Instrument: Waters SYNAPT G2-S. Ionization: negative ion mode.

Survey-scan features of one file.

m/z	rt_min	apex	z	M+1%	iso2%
425.079	0.74	1.0e4	-	-	-
196.029	0.74	9.9e3	-	-	-
177.041	0.74	9.0e3	-	-	-
281.087	0.74	8.7e3	-	-	-
449.030	0.74	5.6e3	-	-	-
211.082	0.74	5.3e3	-	-	-
75.009	0.74	5.2e3	-	-	-
263.077	0.74	5.1e3	-	-	-
129.020	0.74	4.8e3	-	-	-
217.030	0.74	3.9e3	-	-	-
341.108	0.77	1.6e4	-	-	-
146.046	0.77	8.7e3	-	-	-
221.067	0.77	5.8e3	-	-	-
267.073	0.79	2.2e5	-	-	-
151.026	0.79	9.8e4	1	6	-
330.046	0.79	3.8e4	-	-	-
283.068	0.79	3.1e4	1	12	-
128.036	0.79	3.0e4	1	7	-
429.126	0.79	2.0e4	1	19	-
135.032	0.79	2.0e4	-	-	-
290.088	0.79	1.8e4	-	-	-
346.055	0.79	1.1e4	-	-	-
611.143	0.79	9.4e3	-	-	-
133.014	0.79	9.2e3	-	-	-
200.056	0.79	8.9e3	1	12	-
414.069	0.79	8.5e3	-	-	-
383.115	0.79	7.8e3	-	-	-
108.020	0.79	7.2e3	-	-	-
275.032	0.79	4.5e3	-	-	-
282.085	0.79	4.2e3	-	-	-
180.067	0.80	6.7e3	1	18	-
115.004	0.80	5.5e3	-	-	-
431.139	0.82	2.0e4	1	17	-
142.051	0.82	9.5e3	-	-	-
145.062	0.82	3.8e3	-	-	-
201.038	0.84	8.9e4	1	7	-
89.025	0.84	5.1e4	1	3	-
236.021	0.84	9.0e3	-	-	-
228.085	0.84	6.0e3	-	-	-
217.012	0.84	5.8e3	-	-	-
